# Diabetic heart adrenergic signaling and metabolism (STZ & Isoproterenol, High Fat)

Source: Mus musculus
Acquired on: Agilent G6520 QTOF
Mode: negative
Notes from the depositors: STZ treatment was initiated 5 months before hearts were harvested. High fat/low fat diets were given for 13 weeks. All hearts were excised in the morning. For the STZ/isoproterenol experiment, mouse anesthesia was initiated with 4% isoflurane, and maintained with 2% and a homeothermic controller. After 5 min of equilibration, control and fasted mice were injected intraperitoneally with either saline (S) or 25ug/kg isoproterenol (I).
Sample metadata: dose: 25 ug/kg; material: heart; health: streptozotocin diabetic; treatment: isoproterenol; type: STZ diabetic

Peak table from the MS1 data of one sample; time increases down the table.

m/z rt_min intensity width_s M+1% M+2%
294.210 4.46 2.2e3 27 - -
555.148 4.46 2.1e3 16 27 -
554.153 4.46 9.9e2 17 - -
247.052 4.46 9.5e2 12 - -
422.217 4.46 8.4e2 7 - -
511.294 4.48 2.1e3 22 - -
270.219 4.48 1.2e3 7 - -
1148.184 4.48 9.1e2 13 - -
269.122 4.51 3.3e3 9 - -
237.181 4.51 2.7e3 15 20 -
320.224 4.51 1.6e3 18 - -
146.077 4.51 1.1e3 14 - -
961.617 4.53 1.7e3 41 - -
108.019 4.53 9.7e2 7 - -
271.099 4.54 1.9e3 18 - -
436.160 4.54 1.7e3 9 - -
321.237 4.54 1.6e3 11 - -
600.224 4.54 1.5e3 51 57 -
168.018 4.54 1.1e3 8 - -
312.127 4.54 9.4e2 15 - -
317.206 4.56 4.0e3 20 24 -
269.120 4.56 3.7e3 26 - -
190.981 4.56 2.4e3 9 - -
124.005 4.56 1.6e3 44 - -
241.090 4.56 1.1e3 5 - -
248.969 4.56 9.3e2 27 - -
131.062 4.57 4.1e3 73 - -
283.025 4.57 2.1e3 55 - -
311.208 4.57 1.4e3 10 - -
343.064 4.57 1.2e3 17 - -
531.265 4.57 1.1e3 19 - -
406.150 4.59 4.0e3 39 43 -
359.215 4.59 1.2e3 23 - -
943.590 4.59 1.0e3 36 - -
286.096 4.59 8.9e2 10 - -
268.194 4.61 2.3e3 9 - -
921.607 4.61 1.3e3 53 - -
361.000 4.61 9.1e2 40 - -
233.150 4.61 9.1e2 13 - -
309.202 4.62 3.0e3 21 - -
211.163 4.62 1.0e3 16 - -
749.509 4.62 8.8e2 7 - -
285.095 4.64 3.0e3 43 - -
465.136 4.64 1.2e3 27 - -
229.141 4.64 9.6e2 14 - -
176.043 4.64 9.6e2 9 - -
452.133 4.64 8.9e2 13 - -
357.036 4.64 8.2e2 34 - -
341.067 4.66 2.9e3 74 - -
145.998 4.66 2.7e3 80 - -
299.195 4.66 2.6e3 12 - -
409.299 4.66 1.8e3 16 - -
959.956 4.66 1.3e3 64 - -
599.220 4.67 2.9e3 115 - -
288.075 4.67 1.2e3 30 - -
851.530 4.67 9.0e2 28 - -
299.250 4.69 3.2e3 20 - -
265.173 4.69 1.7e3 10 - -
168.015 4.69 1.1e3 10 - -
147.992 4.69 1.0e3 54 - -
945.622 4.69 9.0e2 7 - -
168.018 4.71 1.1e3 16 - -
361.231 4.71 8.3e2 17 - -
289.053 4.71 8.2e2 9 - -
817.522 4.74 3.3e3 41 - -
221.149 4.74 3.1e3 17 26 -
443.122 4.74 1.5e3 82 - -
245.974 4.74 1.1e3 30 - -
204.078 4.74 1.0e3 8 - -
570.456 4.76 9.5e2 15 - -
909.586 4.76 8.0e2 50 57 -
190.013 4.77 3.9e3 70 - -
242.178 4.77 2.2e3 21 - -
913.611 4.77 1.1e3 20 - -
850.531 4.79 1.6e3 11 - -
379.351 4.79 9.3e2 24 - -
407.283 4.81 2.7e3 15 29 -
534.478 4.81 8.3e2 42 - -
361.229 4.81 8.0e2 7 - -
353.335 4.82 3.2e3 31 26 -
818.518 4.82 3.0e3 49 47 -
176.043 4.82 9.6e2 8 - -
848.527 4.84 1.5e3 14 - -
147.042 4.86 2.2e3 24 - -
113.021 4.86 1.1e3 15 - -
383.283 4.86 1.0e3 18 - -
965.982 4.87 1.9e3 101 - -
794.551 4.87 1.1e3 45 - -
1033.968 4.89 2.0e3 17 30 -
112.983 4.89 1.8e3 17 - -
879.484 4.89 8.0e2 25 - -
109.027 4.91 1.4e3 10 - -
269.236 4.91 1.3e3 10 - -
170.007 4.92 1.4e3 70 - -
804.523 4.92 9.3e2 14 - -
733.485 4.92 8.5e2 31 52 -
289.054 4.92 7.9e2 7 - -
309.188 4.94 1.3e3 10 - -
271.220 4.94 1.0e3 6 - -
248.966 4.94 8.3e2 17 - -
